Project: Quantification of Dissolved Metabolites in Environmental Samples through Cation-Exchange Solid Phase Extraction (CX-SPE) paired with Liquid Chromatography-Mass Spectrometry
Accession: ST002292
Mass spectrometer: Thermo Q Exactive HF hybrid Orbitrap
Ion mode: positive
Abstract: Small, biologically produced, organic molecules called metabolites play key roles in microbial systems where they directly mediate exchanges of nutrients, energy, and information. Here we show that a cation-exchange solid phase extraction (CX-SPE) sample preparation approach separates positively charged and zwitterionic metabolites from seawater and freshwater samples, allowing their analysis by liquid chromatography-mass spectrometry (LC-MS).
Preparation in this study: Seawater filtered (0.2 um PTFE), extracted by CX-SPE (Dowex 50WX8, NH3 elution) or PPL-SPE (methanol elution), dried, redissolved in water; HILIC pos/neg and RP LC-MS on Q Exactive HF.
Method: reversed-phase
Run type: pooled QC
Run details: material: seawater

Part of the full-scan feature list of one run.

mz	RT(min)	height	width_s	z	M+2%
97.992	7.85	5.3e6	341	-	-
255.159	7.90	9.0e5	3	1	-
226.180	7.96	1.3e6	5	1	-
244.191	7.96	1.1e6	5	1	-
206.154	7.96	6.7e5	3	1	-
223.097	8.01	5.3e5	14	1	-
149.023	8.01	1.6e6	16	1	-
177.055	8.01	6.6e5	15	1	-
95.050	8.03	6.2e5	5	-	-
188.564	8.04	5.5e5	15	-	-
190.541	8.06	4.4e5	3	2	-
168.016	8.11	5.5e5	397	-	-
123.041	8.16	1.0e6	30	-	-
182.136	8.17	5.9e5	44	1	5
95.050	8.19	5.7e5	10	-	-
225.196	8.21	7.3e6	23	1	1
95.050	8.28	4.9e5	5	-	-
188.564	8.34	4.6e5	31	-	-
239.110	8.39	1.2e6	3	1	4
151.035	8.42	5.3e5	332	-	-
123.041	8.43	1.0e6	22	-	-
95.050	8.44	4.7e5	18	-	-
228.196	8.44	2.2e6	9	1	-
276.015	8.55	2.2e6	7	-	-
233.154	8.67	6.3e5	3	1	-
123.041	8.68	9.8e5	28	-	-
237.091	8.71	3.5e6	3	1	1
255.102	8.71	2.4e6	3	1	-
208.568	8.71	6.2e5	3	2	-
333.264	8.75	6.2e5	3	1	-
195.102	8.77	8.7e5	6	1	-
235.076	8.77	8.5e5	3	1	-
253.086	8.77	5.2e5	3	1	-
95.050	8.78	4.4e5	7	-	-
269.154	8.79	1.0e6	6	-	-
274.274	8.82	8.2e5	7	1	-
158.003	8.88	1.1e6	32	-	-
237.128	9.00	8.9e5	3	1	-
265.123	9.00	5.5e5	3	1	-
228.105	9.01	1.2e6	3	1	4
274.274	9.04	9.8e6	4	1	1
230.248	9.07	7.2e5	5	1	-
382.057	9.11	2.0e6	4	1	8
393.286	9.12	6.0e5	3	1	-
123.041	9.15	9.7e5	5	1	-
188.564	9.15	4.7e5	14	-	-
167.013	9.16	1.0e7	411	-	-
123.041	9.18	9.5e5	3	-	-
290.269	9.23	1.1e6	4	1	-
123.041	9.28	9.4e5	5	-	-
123.041	9.32	9.2e5	13	-	-
139.018	9.37	1.2e7	400	-	-
241.174	9.39	7.9e5	9	-	-
158.003	9.42	9.6e5	10	-	-
283.133	9.42	5.5e5	3	1	-
382.057	9.43	5.2e5	4	1	9
460.270	9.57	2.3e6	3	1	5
415.212	9.57	1.5e6	3	1	4
432.239	9.57	1.5e6	3	1	4
123.041	9.59	9.0e5	6	-	-
158.003	9.65	8.3e5	2	-	-
173.030	9.66	1.3e6	326	-	-
164.067	9.69	8.5e5	389	-	-
123.041	9.70	9.1e5	12	1	-
149.060	9.73	5.7e5	3	1	-
337.105	9.73	4.5e5	3	1	-
352.306	9.77	6.1e5	3	1	-
317.212	9.78	1.4e6	3	1	2
396.333	9.79	7.5e5	3	1	-
123.041	9.94	8.8e5	10	1	-
317.212	9.97	9.2e5	6	1	-
158.003	9.98	7.8e5	86	-	-
315.196	10.01	4.3e6	3	1	2
238.615	10.01	8.0e5	3	2	-
123.041	10.10	8.4e5	2	-	-
123.041	10.12	8.1e5	4	-	-
302.306	10.13	1.3e6	3	1	-
123.041	10.20	8.2e5	2	-	-
277.180	10.23	5.0e5	3	1	-
123.041	10.27	8.5e5	4	-	-
297.059	10.30	1.8e6	4	1	16
116.053	10.30	1.2e6	5	1	-
235.169	10.48	7.0e5	3	1	-
123.041	10.49	8.7e5	37	-	-
302.154	10.53	5.0e5	3	1	-
468.390	10.55	4.6e5	4	1	-
432.260	10.56	7.7e5	3	1	-
102.533	10.56	4.7e5	395	-	-
277.216	10.57	5.9e5	3	1	-
405.054	10.58	7.8e5	10	1	37
102.034	10.60	2.8e7	426	-	-
163.075	10.66	6.6e5	7	1	-
365.136	10.66	4.7e5	7	1	-
279.159	10.71	4.6e5	6	1	-
405.054	10.74	7.6e5	5	-	-
302.154	10.77	1.6e6	3	1	2
295.227	10.82	7.7e5	6	1	-
389.112	10.85	6.3e5	2	1	17
482.406	10.93	6.4e5	3	1	-
313.144	10.94	3.2e6	3	1	2
149.023	10.94	2.0e6	4	1	-
358.202	10.94	1.6e6	3	1	3
335.126	10.94	7.0e5	3	1	-
123.041	10.95	8.0e5	179	-	-
438.379	10.95	7.5e5	3	1	-
91.055	10.95	6.9e5	3	1	-
394.353	10.98	6.2e5	4	1	-
252.139	11.04	9.6e5	3	2	-
306.291	11.17	7.1e5	10	1	-
102.536	11.21	2.5e6	420	-	-
306.291	11.32	1.6e6	4	1	2
390.285	11.33	6.3e5	3	1	-
140.021	11.58	4.9e5	385	-	-
104.031	11.88	8.0e5	408	-	-
420.332	11.89	1.2e6	3	1	3
425.288	11.89	9.2e5	3	1	-
406.217	12.06	5.3e5	5	1	5
382.311	12.27	2.7e6	3	1	4
406.217	12.27	1.9e6	3	1	4
451.275	12.27	4.7e5	3	1	7
180.045	12.28	2.5e6	393	-	-
284.295	12.31	1.8e6	3	1	1
310.311	12.53	2.8e6	6	1	2
110.020	12.58	3.8e6	421	-	-
228.196	12.72	6.5e5	4	1	-
338.342	12.74	7.9e5	16	-	-
122.547	12.77	1.7e7	451	-	-
336.326	12.77	5.0e5	3	1	-
94.046	12.81	9.2e5	425	-	-
123.049	12.87	1.9e6	444	-	-
312.326	12.93	1.0e6	5	1	-
111.021	12.95	4.7e5	7	-	-
338.342	12.95	2.0e6	3	1	-
198.011	13.00	8.4e5	481	-	-
338.342	13.08	4.8e7	3	1	3
250.188	13.08	1.7e6	3	2	-
675.677	13.08	7.6e5	3	1	13
208.040	13.08	3.2e6	435	-	-
229.675	13.08	6.5e5	3	2	-
124.544	13.09	4.7e5	396	-	-
391.284	13.09	6.6e5	3	1	-
364.358	13.18	1.3e6	4	1	3
111.021	13.39	5.0e5	4	-	-
366.373	13.47	9.1e5	3	1	4
340.358	13.49	6.0e5	3	1	-
111.021	13.51	5.3e5	11	-	-
366.373	13.58	7.8e5	3	1	4
111.021	13.66	5.3e5	3	-	-
111.021	13.81	5.3e5	13	-	-
531.408	13.87	8.4e5	3	1	6
92.037	13.96	7.2e5	403	-	-
111.021	14.01	5.7e5	23	-	-
536.166	14.26	1.0e6	3	1	26
537.536	14.41	1.2e6	4	1	8
111.021	14.44	5.8e5	68	-	-
532.440	14.61	6.1e6	3	1	5
515.413	14.61	3.4e6	3	1	5
537.395	14.61	2.8e6	3	1	5
560.471	14.61	1.7e6	3	1	6
614.518	14.61	4.4e5	3	1	8
512.504	14.65	9.4e5	5	1	7
610.185	14.72	8.6e5	3	1	29
565.567	14.77	1.0e6	4	1	8
663.454	14.87	1.2e6	3	1	11
708.512	14.87	6.3e5	3	1	13
680.481	14.87	9.7e5	3	1	10
684.203	15.12	4.8e5	3	1	38
540.536	15.22	8.5e5	6	1	-
647.459	15.29	4.8e5	3	1	11
111.021	15.42	4.5e5	51	-	-
100.113	15.73	4.5e6	456	-	-
144.982	17.84	5.3e5	229	-	-
94.066	17.94	4.5e5	188	-	-
97.076	17.97	9.6e6	1	-	-
151.098	17.97	6.7e6	1	-	-
150.103	17.97	3.7e6	1	-	-
138.103	17.97	3.0e6	1	-	-
165.114	17.97	2.9e6	1	-	-
152.118	17.97	1.7e6	1	-	-
190.109	17.97	1.4e6	1	-	-
114.092	17.97	1.2e6	1	-	-
123.092	17.97	6.4e5	2	-	-
153.102	17.97	5.2e5	2	-	-
111.092	17.97	3.0e7	1	-	-
137.107	17.97	5.0e5	1	-	-
204.125	17.97	5.0e5	2	-	-
